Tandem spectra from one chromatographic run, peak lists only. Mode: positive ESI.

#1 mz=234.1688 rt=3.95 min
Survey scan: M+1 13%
<43.056, 3>;<60.082, 8>;<71.051, 4>;<85.031, 100>;<86.035, 43>;<87.035, 70>;<155.076, 3>;<173.085, 2>

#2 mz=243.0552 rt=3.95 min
<65.967, 17>;<82.001, 26>;<85.031, 100>;<86.034, 34>;<87.035, 52>;<95.020, 17>;<98.978, 26>;<100.972, 17>;<102.972, 17>;<131.023, 17>;<144.969, 17>;<156.019, 63>;<161.092, 17>;<170.037, 17>;<174.030, 26>;<184.027, 17>;<197.042, 26>;<225.048, 17>

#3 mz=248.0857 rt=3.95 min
<60.079, 8>;<70.980, 8>;<79.979, 8>;<81.998, 17>;<82.999, 73>;<83.958, 8>;<100.027, 17>;<103.059, 17>;<111.010, 25>;<112.027, 8>;<120.083, 100>;<130.070, 8>;<131.056, 17>;<139.015, 8>;<158.088, 17>;<187.067, 25>;<202.074, 33>;<203.062, 42>

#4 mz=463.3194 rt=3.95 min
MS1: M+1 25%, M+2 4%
<85.031, 5>;<173.087, 4>;<232.164, 100>

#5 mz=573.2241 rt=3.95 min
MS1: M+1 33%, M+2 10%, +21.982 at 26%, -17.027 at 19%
<85.029, 4>;<173.089, 7>;<232.162, 100>;<243.051, 11>;<261.063, 2>;<342.159, 2>;<369.126, 3>;<391.115, 3>;<408.140, 65>

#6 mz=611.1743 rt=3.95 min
<147.073, 1>;<166.085, 1>;<221.083, 2>;<222.089, 1>;<243.053, 4>;<281.058, 3>;<354.007, 1>;<355.081, 5>;<356.078, 4>;<367.252, 1>;<391.110, 1>;<401.979, 1>;<408.134, 14>;<427.096, 2>;<446.091, 2>;<528.622, 3>;<573.154, 4>;<611.171, 100>

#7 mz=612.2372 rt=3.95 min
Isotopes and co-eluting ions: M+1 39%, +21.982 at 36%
<150.876, 3>;<188.073, 3>;<205.104, 5>;<221.095, 3>;<227.087, 3>;<243.053, 11>;<316.079, 5>;<356.083, 5>;<357.086, 7>;<381.124, 3>;<402.129, 3>;<402.997, 3>;<408.140, 12>;<427.114, 5>;<430.122, 14>;<447.155, 100>;<529.644, 3>

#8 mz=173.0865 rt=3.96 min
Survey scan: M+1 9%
<41.026, 29>;<42.032, 29>;<43.056, 29>;<45.024, 29>;<46.994, 29>;<48.998, 29>;<49.913, 29>;<50.964, 29>;<54.989, 29>;<64.037, 33>;<82.999, 33>;<85.031, 100>;<86.097, 33>;<103.041, 33>;<112.927, 33>;<117.058, 33>;<117.861, 33>;<128.052, 33>

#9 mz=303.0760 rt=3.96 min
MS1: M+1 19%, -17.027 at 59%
<56.965, 4>;<65.964, 5>;<67.981, 4>;<82.000, 9>;<98.978, 19>;<156.015, 50>;<168.022, 5>;<170.033, 7>;<174.037, 5>;<184.017, 9>;<186.034, 5>;<195.033, 5>;<197.045, 21>;<199.057, 7>;<200.008, 5>;<204.045, 9>;<225.046, 9>;<243.049, 100>

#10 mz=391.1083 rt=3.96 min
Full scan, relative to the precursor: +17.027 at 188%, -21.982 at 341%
<57.070, 4>;<71.089, 4>;<96.955, 4>;<98.984, 4>;<103.063, 4>;<120.077, 4>;<149.026, 35>;<156.017, 11>;<183.006, 11>;<197.045, 7>;<198.033, 7>;<204.035, 7>;<243.057, 14>;<244.036, 11>;<271.059, 7>;<300.052, 23>;<332.036, 7>;<391.110, 100>

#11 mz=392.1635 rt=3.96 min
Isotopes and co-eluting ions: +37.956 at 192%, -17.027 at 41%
<57.073, 40>;<91.958, 20>;<120.080, 60>;<149.036, 20>;<159.092, 20>;<167.028, 20>;<182.000, 20>;<182.993, 20>;<184.987, 20>;<188.064, 60>;<211.025, 20>;<228.015, 100>;<244.040, 40>;<300.057, 40>;<301.053, 80>;<320.034, 60>;<333.028, 40>;<375.128, 80>

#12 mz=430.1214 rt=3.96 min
<51.902, 2>;<71.087, 2>;<110.996, 2>;<154.160, 2>;<160.027, 2>;<204.039, 12>;<205.046, 12>;<243.051, 2>;<244.031, 5>;<264.064, 5>;<265.036, 10>;<300.047, 5>;<338.056, 5>;<339.070, 5>;<352.122, 5>;<369.115, 5>;<370.142, 12>;<430.119, 100>

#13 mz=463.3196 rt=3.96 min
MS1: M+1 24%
<85.031, 6>;<173.085, 5>;<232.164, 100>

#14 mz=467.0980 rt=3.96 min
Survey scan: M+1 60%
<85.032, 7>;<173.082, 4>;<232.164, 100>;<375.039, 2>;<376.038, 4>;<467.096, 16>

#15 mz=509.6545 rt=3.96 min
<116.061, 14>;<164.910, 14>;<169.936, 14>;<188.077, 28>;<193.886, 14>;<205.106, 28>;<225.140, 14>;<243.206, 14>;<249.138, 14>;<300.217, 14>;<345.069, 14>;<347.021, 14>;<375.000, 14>;<398.451, 14>;<425.089, 28>;<427.111, 100>;<451.116, 28>;<467.090, 56>

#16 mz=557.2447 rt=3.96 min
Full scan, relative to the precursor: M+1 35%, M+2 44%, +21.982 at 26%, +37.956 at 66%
<188.075, 7>;<210.053, 3>;<228.015, 3>;<244.044, 7>;<261.088, 3>;<319.376, 3>;<326.069, 7>;<337.955, 3>;<338.989, 3>;<347.071, 3>;<348.096, 3>;<353.146, 7>;<375.139, 17>;<380.861, 3>;<391.107, 7>;<392.158, 100>;<437.055, 10>;<497.111, 10>

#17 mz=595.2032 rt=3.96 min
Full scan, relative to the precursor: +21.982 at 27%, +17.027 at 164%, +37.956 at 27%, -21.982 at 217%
<50.969, 8>;<93.025, 8>;<159.194, 8>;<188.081, 8>;<210.014, 8>;<223.938, 8>;<227.093, 8>;<334.885, 8>;<358.094, 8>;<375.139, 8>;<391.096, 16>;<392.161, 31>;<396.817, 8>;<430.128, 100>;<472.509, 8>;<484.124, 8>;<505.057, 8>;<595.208, 39>

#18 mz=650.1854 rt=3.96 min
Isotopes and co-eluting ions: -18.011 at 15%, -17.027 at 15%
<122.974, 4>;<154.059, 4>;<232.166, 4>;<314.148, 4>;<355.150, 4>;<403.110, 4>;<419.233, 8>;<430.038, 4>;<446.160, 4>;<466.116, 4>;<484.542, 4>;<485.065, 4>;<550.084, 4>;<567.632, 4>;<588.097, 4>;<590.130, 4>;<595.197, 8>;<650.187, 100>

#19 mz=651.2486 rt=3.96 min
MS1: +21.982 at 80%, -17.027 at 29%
<78.988, 6>;<117.951, 6>;<243.049, 6>;<272.053, 6>;<280.295, 6>;<316.059, 6>;<384.178, 6>;<419.020, 6>;<419.213, 11>;<420.226, 17>;<430.128, 6>;<447.152, 100>;<466.143, 6>;<486.099, 11>;<539.600, 6>;<568.145, 6>;<576.408, 6>;<588.977, 6>

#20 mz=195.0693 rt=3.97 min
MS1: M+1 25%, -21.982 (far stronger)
<40.990, 48>;<43.002, 32>;<51.008, 16>;<67.006, 16>;<71.953, 16>;<72.941, 16>;<81.059, 16>;<82.017, 92>;<85.014, 32>;<88.083, 16>;<93.075, 16>;<95.004, 32>;<96.062, 16>;<104.057, 16>;<106.066, 16>;<107.042, 16>;<123.005, 100>;<136.033, 32>

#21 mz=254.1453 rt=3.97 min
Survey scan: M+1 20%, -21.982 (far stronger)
<45.036, 6>;<56.965, 6>;<58.068, 11>;<58.961, 6>;<61.050, 6>;<67.982, 17>;<73.031, 6>;<81.975, 6>;<84.967, 6>;<87.048, 6>;<89.037, 85>;<100.112, 11>;<103.057, 17>;<107.013, 11>;<120.085, 100>;<144.107, 11>;<186.028, 17>;<204.035, 11>

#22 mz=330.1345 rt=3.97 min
<98.978, 100>;<100.119, 2>;<116.989, 2>;<127.012, 5>;<183.004, 45>;<188.065, 2>;<198.969, 4>;<201.017, 2>;<229.045, 3>;<271.064, 3>

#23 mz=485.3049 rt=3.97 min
<98.975, 7>;<107.012, 4>;<136.087, 2>;<154.934, 2>;<158.996, 2>;<165.027, 2>;<166.091, 2>;<172.926, 2>;<180.113, 2>;<195.070, 96>;<254.145, 100>;<286.041, 4>;<334.031, 4>;<341.355, 4>;<365.030, 4>;<395.457, 4>;<425.077, 4>;<485.312, 4>

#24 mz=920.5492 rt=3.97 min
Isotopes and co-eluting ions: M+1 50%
<183.008, 16>;<195.062, 16>;<199.043, 16>;<200.981, 16>;<210.059, 16>;<223.171, 16>;<227.854, 16>;<239.851, 16>;<243.976, 16>;<244.231, 16>;<254.136, 47>;<325.817, 16>;<335.057, 16>;<370.864, 16>;<383.025, 16>;<689.391, 91>;<799.193, 31>;<920.545, 100>

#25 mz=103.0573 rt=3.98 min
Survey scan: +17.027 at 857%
<42.049, 2>;<43.956, 3>;<49.008, 3>;<50.017, 3>;<51.025, 21>;<53.042, 5>;<56.044, 2>;<58.981, 11>;<60.959, 3>;<63.023, 2>;<64.967, 2>;<65.964, 2>;<75.027, 3>;<75.950, 3>;<77.042, 100>;<81.039, 8>;<95.055, 3>;<103.060, 11>

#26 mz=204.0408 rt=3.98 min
<56.966, 28>;<62.930, 9>;<65.968, 19>;<67.983, 100>;<84.045, 31>;<97.031, 9>;<98.060, 9>;<102.969, 29>;<112.985, 9>;<115.055, 19>;<117.065, 9>;<118.068, 40>;<138.058, 14>;<142.072, 14>;<143.080, 14>;<144.087, 14>;<145.054, 9>;<190.025, 35>

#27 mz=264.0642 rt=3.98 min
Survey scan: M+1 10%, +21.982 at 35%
<56.965, 36>;<65.967, 9>;<67.982, 100>;<72.962, 10>;<81.997, 11>;<83.976, 9>;<98.976, 51>;<147.017, 59>;<158.028, 8>;<159.017, 7>;<160.046, 22>;<160.996, 10>;<172.018, 6>;<174.029, 12>;<176.041, 37>;<186.028, 55>;<190.023, 40>;<204.039, 56>

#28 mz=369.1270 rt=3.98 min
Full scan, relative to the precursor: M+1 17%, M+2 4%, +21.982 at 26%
<56.966, 4>;<67.984, 10>;<120.083, 5>;<147.017, 14>;<158.033, 3>;<160.043, 4>;<160.994, 5>;<174.024, 7>;<176.043, 12>;<186.026, 10>;<190.027, 4>;<204.041, 100>;<214.961, 12>;<222.049, 5>;<236.944, 9>;<286.988, 5>;<308.976, 5>;<369.128, 8>

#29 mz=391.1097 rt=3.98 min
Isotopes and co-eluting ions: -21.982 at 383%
<57.071, 8>;<71.087, 8>;<98.974, 8>;<120.085, 8>;<149.028, 100>;<151.178, 8>;<176.043, 12>;<182.995, 12>;<186.016, 12>;<201.013, 8>;<204.045, 12>;<214.963, 8>;<226.012, 8>;<244.038, 12>;<259.994, 8>;<272.062, 12>;<300.049, 12>;<391.109, 93>

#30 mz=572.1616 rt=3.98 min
<72.027, 2>;<100.980, 2>;<107.092, 2>;<125.126, 2>;<125.865, 2>;<149.028, 2>;<152.927, 2>;<171.114, 2>;<172.945, 2>;<179.052, 2>;<215.194, 2>;<270.146, 2>;<277.052, 2>;<282.882, 2>;<303.237, 2>;<407.095, 4>;<512.118, 4>;<572.154, 100>

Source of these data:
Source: Homo sapiens
Acquired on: ABI Sciex 6600 TripleTOF
Study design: Untargeted metabolomics of MCF-7 breast cancer cells comparing control cells with YEATS4 knockdown cells. The study tests how this histone crotonylation reader affects fatty acid metabolism. Pooled QC samples were also run.
Genotype: wild type
Strain: MCF-7
Material: breast cancer cells
Run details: chromatography: Reversed phase; ACQUITY UPLC BEH Amide (100 x 2.1mm,1.7um)
Title: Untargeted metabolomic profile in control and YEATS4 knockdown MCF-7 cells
